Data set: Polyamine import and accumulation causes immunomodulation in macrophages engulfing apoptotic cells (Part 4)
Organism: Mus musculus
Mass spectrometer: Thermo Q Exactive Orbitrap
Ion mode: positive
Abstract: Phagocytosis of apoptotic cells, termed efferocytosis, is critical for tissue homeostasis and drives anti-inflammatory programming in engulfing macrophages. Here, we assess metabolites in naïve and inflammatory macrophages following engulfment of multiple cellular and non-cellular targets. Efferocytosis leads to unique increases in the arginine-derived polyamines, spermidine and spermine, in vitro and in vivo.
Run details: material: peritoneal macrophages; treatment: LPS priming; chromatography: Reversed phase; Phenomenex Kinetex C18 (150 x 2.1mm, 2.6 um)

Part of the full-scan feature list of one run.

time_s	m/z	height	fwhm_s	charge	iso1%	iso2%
92	119.037	4.8e4	2	-	-	-
92	83.050	4.6e4	8	-	-	-
92	91.025	4.4e4	3	-	-	-
92	173.128	4.3e4	7	-	-	-
93	109.516	5.1e4	5	-	-	-
93	141.054	5.0e4	10	-	-	-
93	152.071	4.8e4	3	-	-	-
93	187.132	4.6e4	3	-	-	-
93	121.101	4.3e4	5	-	-	-
93	124.076	3.7e4	2	-	-	-
93	137.082	7.2e4	13	-	-	-
93	227.164	4.6e4	3	-	-	-
93	470.987	4.1e4	2	-	-	-
93	140.021	3.9e4	4	-	-	-
94	163.098	4.3e4	9	-	-	-
94	107.031	1.5e5	40	-	-	-
94	358.995	7.0e4	14	-	-	-
94	160.116	5.9e4	23	-	-	-
94	102.038	3.9e4	2	-	-	-
95	116.082	5.1e4	11	-	-	-
95	180.063	6.8e4	20	-	-	-
95	80.027	4.4e4	3	-	-	-
96	224.987	5.0e4	2	-	-	-
96	187.096	4.4e4	8	-	-	-
96	154.086	4.3e4	7	-	-	-
96	104.046	4.0e4	5	-	-	-
96	187.107	4.6e4	12	-	-	-
96	142.050	3.3e4	5	-	-	-
96	337.061	8.8e4	10	-	-	-
96	120.024	5.9e4	4	-	-	-
96	638.099	5.8e4	7	-	-	-
96	352.045	5.3e4	2	-	-	-
96	324.000	5.0e4	4	-	-	-
96	186.131	5.0e4	4	-	-	-
96	220.934	4.8e4	4	-	-	-
96	85.060	4.5e4	7	-	-	-
96	336.017	4.4e4	3	-	-	-
96	107.529	4.0e4	5	-	-	-
97	331.044	1.1e5	19	-	-	-
97	112.520	6.4e4	7	-	-	-
97	126.077	6.3e4	15	-	-	-
97	177.979	4.8e4	5	-	-	-
97	90.977	1.3e5	30	-	-	-
97	114.074	1.2e5	7	-	-	-
97	346.017	8.2e4	3	-	-	-
97	167.042	7.5e4	25	-	-	-
97	109.065	5.0e4	14	-	-	-
97	128.082	4.5e4	2	-	-	-
97	110.024	4.2e4	5	-	-	-
97	173.092	4.1e4	4	-	-	-
97	152.071	3.8e4	3	-	-	-
97	89.035	8.7e4	56	-	-	-
98	315.079	8.8e5	21	1	11	-
98	108.518	1.9e5	12	-	-	-
98	225.131	9.3e4	9	-	-	-
98	160.060	9.1e4	27	-	-	-
98	174.012	4.0e4	2	-	-	-
98	112.520	7.4e4	2	-	-	-
99	109.516	6.9e4	8	-	-	-
99	139.049	5.0e4	10	-	-	-
99	224.128	8.1e5	8	-	-	-
99	86.097	5.0e5	9	-	-	-
99	100.510	3.6e5	10	-	-	-
99	98.014	1.9e5	56	-	-	-
99	369.024	9.0e4	17	-	-	-
99	356.009	6.2e4	14	-	-	-
99	113.035	4.6e4	7	-	-	-
99	95.061	3.6e4	2	-	-	-
99	371.019	8.5e5	18	1	15	6
99	99.014	1.8e5	2	-	-	-
99	116.972	1.2e5	10	-	-	-
99	393.001	9.5e4	13	-	-	-
99	118.968	5.0e4	4	-	-	-
99	85.051	4.7e4	7	-	-	-
99	346.031	4.6e4	2	-	-	-
99	142.962	4.2e4	3	-	-	-
99	162.967	3.9e4	4	-	-	-
99	436.341	3.8e4	4	-	-	-
100	161.969	2.4e5	9	-	-	-
100	204.966	6.4e4	22	-	-	-
100	131.070	5.2e4	15	-	-	-
100	180.138	1.9e5	2	-	-	-
100	354.011	1.4e5	11	-	-	-
100	163.965	1.0e5	9	-	-	-
100	370.023	8.7e4	10	-	-	-
100	388.045	7.6e4	19	-	-	-
100	365.995	4.0e4	2	-	-	-
100	123.067	4.0e4	4	-	-	-
100	125.071	6.3e5	15	-	-	-
100	156.138	4.2e5	2	-	-	-
100	75.045	3.1e5	9	-	-	-
100	133.975	2.1e5	10	-	-	-
100	210.112	1.6e5	2	-	-	-
100	126.066	1.5e5	20	-	-	-
100	76.042	4.3e4	2	-	-	-
101	110.522	4.1e5	6	-	-	-
101	206.138	2.5e5	2	-	-	-
101	138.103	8.2e4	5	-	-	-
101	99.067	5.7e4	1	-	-	-
101	134.071	5.3e4	6	-	-	-
